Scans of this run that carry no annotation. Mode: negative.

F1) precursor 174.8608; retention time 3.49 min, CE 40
174.861	100
78.959	10
156.944	3

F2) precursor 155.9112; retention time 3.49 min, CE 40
61.988	100
155.911	59
78.959	2
61.051	2
70.900	2

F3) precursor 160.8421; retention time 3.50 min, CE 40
160.842	100
116.929	21
118.016	5
145.027	5
66.010	5
142.925	4
118.927	4
61.988	2
59.014	2
134.031	1

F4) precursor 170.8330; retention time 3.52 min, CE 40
170.832	100
128.901	2
66.010	1
96.960	1
145.027	1
133.864	1

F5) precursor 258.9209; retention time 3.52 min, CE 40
202.079	100
203.087	78
214.915	49
258.921	36
201.071	30
240.911	30
180.859	20
240.872	13
222.842	6
130.889	5
146.868	5

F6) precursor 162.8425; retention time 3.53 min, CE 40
162.843	100
127.874	1

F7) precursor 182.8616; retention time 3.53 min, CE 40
182.860	100
61.988	21
139.077	4
84.952	1
153.160	1
117.862	1
161.024	1

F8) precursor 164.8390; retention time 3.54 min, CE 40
164.839	100
129.869	1

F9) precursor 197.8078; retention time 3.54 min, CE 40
162.839	100
197.808	71
160.842	39
125.054	1

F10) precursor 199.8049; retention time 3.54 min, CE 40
162.839	100
164.836	95
199.805	95
59.014	4

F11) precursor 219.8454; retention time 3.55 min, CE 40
202.079	100
203.087	85
201.071	35
219.845	32
202.103	4
160.841	3
67.997	2
201.025	2

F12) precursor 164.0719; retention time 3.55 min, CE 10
163.840	100
163.804	1
163.876	1
163.811	1
163.869	1
163.897	1

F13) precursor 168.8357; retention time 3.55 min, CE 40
168.834	100
126.904	2
56.008	1
61.064	1
116.891	1

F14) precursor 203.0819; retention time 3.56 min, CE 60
59.014	100
201.072	29
61.018	3
60.017	3
165.837	3
201.026	2

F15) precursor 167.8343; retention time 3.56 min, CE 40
167.835	100
132.868	1

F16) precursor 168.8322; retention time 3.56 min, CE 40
168.835	100
126.904	4
75.999	1

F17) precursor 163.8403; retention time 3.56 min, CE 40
163.840	100
163.804	1
163.897	1

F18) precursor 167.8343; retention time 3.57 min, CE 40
134.865	100
132.868	47
159.104	37
87.002	34

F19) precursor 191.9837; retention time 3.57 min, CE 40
59.014	100
145.865	30
61.988	25
132.971	20
132.866	13
176.961	13
147.889	11
146.864	5
123.008	5

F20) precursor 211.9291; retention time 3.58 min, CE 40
202.079	100
203.087	90
201.071	44
59.014	40
152.916	33
167.941	23
108.926	22
211.929	6
80.917	5
203.111	4
202.054	3
201.030	3
61.980	2

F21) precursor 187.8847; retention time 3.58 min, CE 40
128.872	100
143.895	72
187.885	21
59.014	4
104.002	3

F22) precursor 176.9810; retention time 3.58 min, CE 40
176.981	100
59.014	54

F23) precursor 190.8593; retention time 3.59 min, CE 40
144.866	100
61.988	10
131.867	10
131.973	6
87.983	4
190.860	4
59.014	4
73.038	2
175.961	2
91.124	1

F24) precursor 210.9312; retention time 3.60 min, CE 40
202.079	100
203.087	88
201.072	39
59.014	27
107.928	20
151.918	17
166.943	4
142.999	3
182.801	3
100.108	3
73.943	3
69.928	3

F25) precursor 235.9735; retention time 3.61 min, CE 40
59.014	100
202.079	23
203.087	21
60.017	9
201.072	8
133.968	5
116.929	5
177.958	4
194.982	3
89.978	3
79.957	2
192.984	2

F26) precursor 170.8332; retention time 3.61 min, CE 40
170.833	100
89.024	3
129.004	2
127.077	2
66.010	1

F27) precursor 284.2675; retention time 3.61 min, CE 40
202.079	100
203.087	80
284.268	40
201.072	36
59.014	7
202.029	5
201.025	3
79.067	3

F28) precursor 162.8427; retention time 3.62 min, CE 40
162.842	100
56.975	12
137.862	11
126.853	9

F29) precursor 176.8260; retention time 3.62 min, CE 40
176.826	100
59.014	30
112.862	13

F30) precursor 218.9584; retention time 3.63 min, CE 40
202.079	100
203.087	81
201.072	38
59.014	17
159.946	12
115.956	10
174.969	8
202.104	4
107.059	3

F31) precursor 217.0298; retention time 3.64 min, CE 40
59.014	100
174.993	29
202.079	25
203.087	24
201.071	9
132.982	2

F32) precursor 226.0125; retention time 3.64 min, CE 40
202.079	100
203.087	82
201.071	34
102.020	3
194.100	3

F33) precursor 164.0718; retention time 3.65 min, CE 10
164.074	100
84.046	46
147.045	30
79.995	19

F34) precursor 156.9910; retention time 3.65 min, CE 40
59.014	100

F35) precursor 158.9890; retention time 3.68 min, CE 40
59.014	100
61.018	5

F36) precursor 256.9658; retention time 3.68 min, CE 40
59.014	100
202.079	24
203.087	20
201.072	10
158.989	6
156.991	5
61.018	3
60.017	1

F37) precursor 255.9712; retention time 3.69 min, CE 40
59.014	100
202.079	79
203.087	68
60.017	50
201.071	28
157.995	10
156.991	4
203.050	3
84.880	2
239.813	2

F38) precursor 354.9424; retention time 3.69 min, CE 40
59.014	100
156.991	19
158.989	9
202.079	6
203.087	5
201.072	2
61.018	2

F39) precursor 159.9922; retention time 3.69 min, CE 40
60.017	100
59.014	97
133.027	77
61.989	16
66.010	13
62.022	7
61.018	4
66.024	4

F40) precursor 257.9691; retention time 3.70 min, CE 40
202.079	100
203.087	87
59.014	34
201.072	32
60.017	13
88.011	3
241.183	3
63.075	3

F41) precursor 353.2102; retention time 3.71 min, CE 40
59.014	100
156.991	30

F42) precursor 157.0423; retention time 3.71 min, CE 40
59.014	100

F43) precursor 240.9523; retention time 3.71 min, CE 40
202.079	100
203.087	92
201.071	34
59.014	26
83.053	3

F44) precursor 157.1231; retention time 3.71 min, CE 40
59.014	100

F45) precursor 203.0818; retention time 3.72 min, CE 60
59.014	100
201.072	42
60.017	6
159.033	5
90.079	3

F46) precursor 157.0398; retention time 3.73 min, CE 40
59.014	100

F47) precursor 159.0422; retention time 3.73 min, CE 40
59.014	100
61.018	6

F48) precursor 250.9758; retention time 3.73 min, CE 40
202.079	100
203.087	97
201.072	51
84.991	18
202.103	4

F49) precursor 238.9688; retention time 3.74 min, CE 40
202.079	100
59.014	79
203.087	74
201.071	29
141.017	14
223.028	4
142.870	3
202.057	2

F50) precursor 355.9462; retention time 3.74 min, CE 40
59.014	100
202.079	69
203.087	58
60.017	37
201.071	24
157.995	13
156.991	10
158.990	7
159.993	6
259.028	3
61.988	2
68.043	2

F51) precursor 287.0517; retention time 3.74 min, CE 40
202.079	100
203.087	90
201.071	36
111.020	5

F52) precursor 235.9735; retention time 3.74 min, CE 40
59.014	100
202.079	41
203.087	36
201.071	14
60.017	7
133.969	5
177.958	4
192.986	2
89.978	2

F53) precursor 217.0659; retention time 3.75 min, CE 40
59.014	100
202.079	63
203.087	52
174.993	30
201.072	22
217.066	12
132.982	3
66.959	2
109.111	2

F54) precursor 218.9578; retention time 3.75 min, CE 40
202.079	100
203.087	85
201.072	41
115.956	7
159.946	6
174.969	5
202.054	5
59.014	4
202.103	3
201.022	3
53.996	3
72.980	3
66.082	2

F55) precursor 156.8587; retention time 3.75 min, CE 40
59.014	100

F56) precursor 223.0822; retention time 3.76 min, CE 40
202.079	100
203.087	95
201.072	35
59.014	9
201.027	5
202.056	4
180.029	3
179.025	3

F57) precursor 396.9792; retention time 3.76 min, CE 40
202.079	100
203.087	85
201.026	78
59.014	53
201.071	37
202.054	4
77.065	3
310.764	2
108.934	2

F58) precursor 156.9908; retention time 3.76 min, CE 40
59.014	100

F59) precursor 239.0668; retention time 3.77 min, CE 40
59.014	100
202.079	91
203.087	74
201.071	33
239.068	22
141.017	14
207.041	4
223.028	4
179.956	3
71.943	3
210.017	3
106.914	2
208.947	2

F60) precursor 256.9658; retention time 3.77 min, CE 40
59.014	100
202.079	56
203.087	52
201.071	25
158.990	6
156.991	5
61.018	3
198.932	2
97.041	2
202.055	2
85.065	2
128.165	1

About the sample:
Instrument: Thermo Orbitrap Exploris 120
Run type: pooled QC
Sample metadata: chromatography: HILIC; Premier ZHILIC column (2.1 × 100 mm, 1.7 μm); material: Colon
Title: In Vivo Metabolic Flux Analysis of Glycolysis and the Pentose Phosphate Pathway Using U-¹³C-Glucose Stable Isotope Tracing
